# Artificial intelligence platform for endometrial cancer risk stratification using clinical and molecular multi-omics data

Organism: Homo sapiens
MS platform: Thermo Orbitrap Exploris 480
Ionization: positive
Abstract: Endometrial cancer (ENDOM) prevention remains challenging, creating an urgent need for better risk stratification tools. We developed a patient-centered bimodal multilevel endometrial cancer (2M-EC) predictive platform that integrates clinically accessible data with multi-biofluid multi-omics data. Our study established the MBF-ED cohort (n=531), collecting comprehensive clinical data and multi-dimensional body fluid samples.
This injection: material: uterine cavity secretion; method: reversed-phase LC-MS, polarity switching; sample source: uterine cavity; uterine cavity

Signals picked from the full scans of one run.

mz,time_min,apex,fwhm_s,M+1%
382.044,3.27,2.2e6,7,19
350.094,3.27,1.8e6,6,25
191.972,3.27,1.7e6,86,-
404.026,3.27,1.3e6,7,19
157.975,3.27,1.1e6,221,-
589.119,3.27,1.0e6,5,33
381.036,3.27,8.0e5,5,-
155.003,3.27,8.0e5,57,-
137.059,3.27,7.3e5,6,-
611.101,3.27,5.8e5,3,-
79.018,3.29,4.6e6,7,-
366.072,3.29,3.5e6,6,12
340.034,3.29,1.0e6,5,-
70.958,3.29,6.4e5,90,-
153.979,3.30,2.0e6,93,-
88.023,3.30,1.5e6,8,-
196.951,3.30,5.0e5,109,-
276.181,3.31,2.0e6,7,19
84.081,3.31,1.1e6,9,-
215.024,3.32,6.5e5,68,-
113.964,3.33,2.2e6,11,-
184.094,3.33,7.2e5,11,-
371.605,3.33,5.8e5,11,-
118.123,3.36,2.9e6,12,-
295.957,3.36,5.6e5,79,-
207.088,3.36,5.3e5,5,-
142.086,3.37,9.1e5,12,-
229.070,3.37,6.5e5,5,-
291.071,3.39,2.8e6,8,11
111.984,3.39,2.0e6,141,-
157.084,3.39,7.3e5,14,-
307.044,3.39,6.4e5,7,-
152.057,3.40,2.0e6,6,-
322.077,3.40,1.8e6,57,-
306.081,3.40,1.5e6,5,-
284.099,3.40,7.3e5,5,-
130.159,3.41,2.4e6,6,9
113.964,3.41,2.2e6,48,-
664.116,3.41,5.7e5,6,28
379.712,3.41,5.5e5,4,-
512.237,3.42,2.9e6,4,33
511.986,3.42,2.7e6,4,70
682.312,3.42,1.8e6,3,115
88.023,3.42,1.3e6,7,-
131.974,3.42,5.9e5,63,-
123.055,3.43,1.8e6,21,-
635.101,3.43,1.4e6,4,30
604.293,3.43,5.0e5,6,-
277.126,3.44,2.5e6,5,13
362.086,3.44,1.1e6,5,13
232.155,3.44,6.6e5,5,-
821.888,3.45,8.6e5,5,-
132.081,3.45,7.0e5,3,-
683.123,3.45,5.7e5,3,-
146.060,3.46,7.8e6,5,10
170.060,3.46,2.4e6,5,13
144.081,3.46,1.9e6,5,14
319.038,3.46,1.7e6,5,22
118.065,3.46,1.5e6,5,-
259.116,3.46,8.4e5,5,-
261.055,3.46,7.8e5,5,-
325.047,3.46,6.4e5,5,-
130.065,3.46,5.2e5,4,-
227.079,3.47,9.8e6,5,16
391.228,3.47,7.3e6,3,55
586.338,3.47,7.0e6,3,66
365.211,3.47,4.1e6,3,38
118.123,3.47,3.8e6,7,-
249.061,3.47,2.6e6,5,12
159.092,3.47,1.9e6,5,20
303.065,3.47,1.6e6,5,-
88.023,3.47,1.5e6,7,-
729.414,3.47,1.1e6,3,38
517.261,3.47,8.1e5,3,-
287.088,3.47,7.8e5,5,-
209.092,3.47,7.0e5,6,-
192.066,3.47,6.7e5,7,-
536.804,3.47,5.0e5,7,72
291.090,3.48,1.2e6,7,-
480.262,3.48,6.5e5,3,-
340.684,3.48,5.8e5,6,96
394.213,3.48,5.5e5,3,-
242.100,3.50,2.6e6,4,-
207.110,3.50,2.2e6,4,-
417.891,3.50,2.1e6,3,64
185.129,3.50,1.5e6,4,-
626.333,3.50,9.7e5,3,54
392.149,3.50,6.6e5,4,-
527.799,3.50,5.5e5,3,-
621.856,3.51,3.6e6,4,51
275.111,3.51,1.8e6,4,-
330.060,3.51,1.8e6,4,-
555.793,3.51,1.7e6,3,75
366.072,3.51,1.3e6,7,-
85.028,3.51,7.9e5,3,-
120.081,3.51,7.8e5,9,-
143.036,3.51,7.1e5,89,-
297.092,3.51,6.8e5,3,-
404.026,3.51,6.3e5,7,-
515.780,3.51,5.7e5,3,-
